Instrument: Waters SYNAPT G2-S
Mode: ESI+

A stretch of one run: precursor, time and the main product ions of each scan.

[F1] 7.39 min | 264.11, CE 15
(247.100,73%) | (246.124,43%) |
(246.106,100%) | (224.995,39%) |
(223.887,36%) | (207.033,64%) |
(170.926,34%) | (144.079,71%) |
(139.100,42%) | (132.079,58%) |
(120.057,57%) | (110.073,39%) |
(98.043,36%) | (68.063,35%)

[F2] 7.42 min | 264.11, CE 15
(221.938,48%) | (210.085,100%) |
(209.099,63%) | (204.899,48%) |
(167.092,59%) | (156.078,52%) |
(146.071,71%) | (144.079,78%) |
(137.083,60%) | (96.055,56%) |
(95.100,49%) | (94.079,76%) |
(72.952,73%) | (57.045,56%)

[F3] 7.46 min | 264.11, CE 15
(246.104,100%) | (210.087,50%) |
(207.086,33%) | (186.087,58%) |
(167.093,31%) | (154.080,33%) |
(144.078,43%) | (132.077,59%) |
(132.055,39%) | (114.068,54%) |
(101.037,45%) | (98.987,33%) |
(85.042,52%) | (68.061,50%)

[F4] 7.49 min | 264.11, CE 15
(233.180,49%) | (210.083,60%) |
(207.028,63%) | (181.057,83%) |
(170.927,100%) | (168.104,57%) |
(168.097,86%) | (159.006,74%) |
(145.099,68%) | (144.077,52%) |
(132.076,51%) | (123.068,71%) |
(114.068,62%) | (110.073,48%)

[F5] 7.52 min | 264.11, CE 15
(228.095,67%) | (209.103,45%) |
(207.080,41%) | (207.027,47%) |
(194.936,52%) | (179.925,45%) |
(172.015,66%) | (132.079,83%) |
(129.925,61%) | (126.070,64%) |
(114.068,100%) | (95.074,42%) |
(84.972,41%) | (73.040,68%)

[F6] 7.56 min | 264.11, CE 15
(246.100,93%) | (245.169,55%) |
(230.929,57%) | (228.100,90%) |
(210.098,55%) | (192.078,87%) |
(186.088,78%) | (174.088,78%) |
(167.095,58%) | (149.083,67%) |
(114.067,93%) | (110.072,92%) |
(108.059,56%) | (95.063,100%)

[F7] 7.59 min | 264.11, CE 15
(254.064,27%) | (246.105,100%) |
(228.093,40%) | (199.119,34%) |
(189.017,41%) | (185.106,34%) |
(185.101,36%) | (181.096,28%) |
(145.022,34%) | (139.072,25%) |
(133.921,28%) | (127.075,29%) |
(114.068,51%) | (85.042,48%)

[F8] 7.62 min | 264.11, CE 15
(264.111,47%) | (248.257,53%) |
(246.106,82%) | (228.097,36%) |
(226.933,36%) | (222.967,53%) |
(190.119,48%) | (181.105,38%) |
(132.078,100%) | (125.977,39%) |
(123.056,48%) | (114.065,51%) |
(71.060,37%) | (68.061,35%)

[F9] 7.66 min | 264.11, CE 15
(228.097,84%) | (210.084,87%) |
(194.937,87%) | (174.085,66%) |
(174.065,84%) | (149.088,70%) |
(137.084,81%) | (132.076,72%) |
(128.066,65%) | (127.064,65%) |
(112.051,73%) | (96.056,100%) |
(95.071,82%) | (84.972,76%)

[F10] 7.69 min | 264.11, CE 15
(246.107,64%) | (245.121,47%) |
(228.093,80%) | (207.085,100%) |
(191.067,49%) | (185.119,57%) |
(173.053,49%) | (171.005,65%) |
(168.078,47%) | (144.078,53%) |
(133.080,51%) | (132.077,74%) |
(114.068,89%) | (102.965,45%)

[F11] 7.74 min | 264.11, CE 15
(248.169,28%) | (247.106,29%) |
(246.103,43%) | (236.875,30%) |
(228.094,90%) | (211.053,26%) |
(183.995,22%) | (183.074,47%) |
(140.159,25%) | (132.077,40%) |
(114.068,100%) | (109.090,37%) |
(81.047,62%) | (72.057,28%)

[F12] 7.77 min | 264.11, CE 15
(242.283,68%) | (215.019,47%) |
(210.086,100%) | (174.086,68%) |
(167.091,66%) | (136.052,56%) |
(135.067,51%) | (134.072,68%) |
(132.117,56%) | (112.095,59%) |
(97.042,54%) | (91.052,51%) |
(89.051,49%) | (73.040,66%)

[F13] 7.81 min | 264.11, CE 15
(246.111,97%) | (228.099,44%) |
(206.935,49%) | (186.980,33%) |
(176.097,33%) | (174.139,38%) |
(167.093,78%) | (151.099,40%) |
(151.053,38%) | (132.079,100%) |
(114.070,67%) | (80.959,59%) |
(72.056,45%) | (59.062,38%)

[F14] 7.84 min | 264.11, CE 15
(245.162,47%) | (206.968,49%) |
(202.007,59%) | (198.961,46%) |
(185.103,45%) | (167.091,78%) |
(164.082,50%) | (157.080,100%) |
(132.078,67%) | (132.058,53%) |
(122.074,47%) | (112.123,51%) |
(96.055,74%) | (85.040,61%)

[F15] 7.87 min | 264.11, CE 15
(228.096,74%) | (209.099,50%) |
(201.008,40%) | (182.092,46%) |
(167.091,39%) | (151.098,35%) |
(151.008,38%) | (144.080,38%) |
(139.125,44%) | (137.081,43%) |
(121.114,59%) | (114.067,62%) |
(98.989,100%) | (84.060,74%)

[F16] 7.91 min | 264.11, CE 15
(246.103,99%) | (245.118,53%) |
(226.921,69%) | (224.934,51%) |
(177.138,63%) | (153.065,51%) |
(150.069,84%) | (147.065,69%) |
(144.969,65%) | (135.013,65%) |
(132.058,70%) | (126.068,72%) |
(110.985,100%) | (109.078,53%)

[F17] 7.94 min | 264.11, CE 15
(230.966,49%) | (228.095,70%) |
(210.087,60%) | (185.974,54%) |
(184.953,49%) | (173.068,49%) |
(168.076,89%) | (164.082,93%) |
(134.062,70%) | (133.062,53%) |
(122.070,54%) | (121.101,100%) |
(72.056,53%) | (71.038,47%)

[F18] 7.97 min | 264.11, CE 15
(246.103,59%) | (228.098,59%) |
(227.072,54%) | (210.084,57%) |
(209.057,94%) | (174.087,50%) |
(171.042,46%) | (170.927,46%) |
(168.077,100%) | (163.099,49%) |
(144.077,52%) | (135.057,46%) |
(81.059,74%) | (70.079,49%)

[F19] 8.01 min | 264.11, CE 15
(228.099,100%) | (228.087,27%) |
(227.067,32%) | (198.091,23%) |
(180.076,26%) | (154.977,31%) |
(139.099,24%) | (114.068,48%) |
(110.073,29%) | (108.077,24%) |
(94.073,22%) | (85.040,25%) |
(84.028,26%) | (83.025,24%)

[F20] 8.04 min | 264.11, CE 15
(246.105,100%) | (228.093,15%) |
(210.084,33%) | (199.790,28%) |
(192.075,18%) | (181.946,23%) |
(181.018,22%) | (156.076,17%) |
(137.086,17%) | (132.079,23%) |
(129.088,20%) | (114.084,16%) |
(84.057,37%) | (83.022,23%)

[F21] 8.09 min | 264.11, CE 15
(246.102,75%) | (235.132,67%) |
(187.095,62%) | (174.066,69%) |
(167.095,97%) | (142.063,67%) |
(132.059,60%) | (126.064,55%) |
(114.068,100%) | (110.076,60%) |
(96.059,96%) | (85.042,58%) |
(84.057,65%) | (83.023,61%)

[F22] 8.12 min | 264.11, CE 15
(246.104,59%) | (228.096,100%) |
(209.107,39%) | (205.873,41%) |
(195.128,74%) | (188.917,50%) |
(187.927,43%) | (169.080,40%) |
(150.066,46%) | (121.052,40%) |
(97.042,37%) | (91.071,37%) |
(85.041,79%) | (72.056,54%)

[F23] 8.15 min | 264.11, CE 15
(204.932,56%) | (203.887,62%) |
(169.026,63%) | (168.077,77%) |
(167.089,60%) | (156.080,100%) |
(135.091,52%) | (132.077,56%) |
(130.063,50%) | (110.073,100%) |
(109.113,52%) | (83.049,48%) |
(73.061,50%) | (67.068,75%)

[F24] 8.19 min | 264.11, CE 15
(248.140,50%) | (210.086,78%) |
(189.019,100%) | (167.093,75%) |
(162.018,53%) | (147.064,56%) |
(141.993,48%) | (135.069,64%) |
(115.052,50%) | (110.073,52%) |
(108.055,50%) | (95.070,58%) |
(91.068,67%) | (72.056,47%)

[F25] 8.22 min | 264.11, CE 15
(228.096,55%) | (210.085,48%) |
(201.019,43%) | (168.076,55%) |
(167.094,79%) | (156.078,50%) |
(147.065,75%) | (145.971,41%) |
(145.083,40%) | (129.087,51%) |
(114.068,100%) | (109.095,52%) |
(85.040,44%) | (73.039,46%)

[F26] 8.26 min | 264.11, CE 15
(246.106,100%) | (240.965,51%) |
(187.984,44%) | (186.088,39%) |
(185.105,51%) | (174.067,51%) |
(157.080,47%) | (146.074,57%) |
(132.079,64%) | (126.067,56%) |
(115.070,61%) | (112.051,43%) |
(110.072,73%) | (91.072,96%)

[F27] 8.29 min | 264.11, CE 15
(247.109,56%) | (246.107,76%) |
(228.095,74%) | (210.086,87%) |
(202.963,48%) | (174.087,100%) |
(167.094,66%) | (165.078,52%) |
(155.043,58%) | (132.078,69%) |
(129.085,84%) | (103.054,73%) |
(90.991,48%) | (87.056,48%)

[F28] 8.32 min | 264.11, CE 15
(228.101,40%) | (211.089,37%) |
(167.097,35%) | (156.100,31%) |
(156.076,31%) | (149.149,32%) |
(144.078,70%) | (136.962,32%) |
(132.975,62%) | (132.079,100%) |
(129.080,40%) | (126.963,43%) |
(91.070,33%) | (85.042,49%)

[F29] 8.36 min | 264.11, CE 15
(246.103,53%) | (231.005,33%) |
(228.100,29%) | (192.076,65%) |
(182.934,35%) | (174.087,39%) |
(146.066,29%) | (132.080,40%) |
(129.085,83%) | (115.074,30%) |
(112.054,32%) | (102.983,37%) |
(84.057,34%) | (72.057,100%)

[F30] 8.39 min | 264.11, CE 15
(246.103,44%) | (228.093,38%) |
(198.085,58%) | (173.969,39%) |
(165.015,41%) | (144.970,44%) |
(144.076,49%) | (142.059,40%) |
(128.976,52%) | (125.085,70%) |
(85.039,43%) | (73.059,100%) |
(72.057,48%) | (55.068,36%)
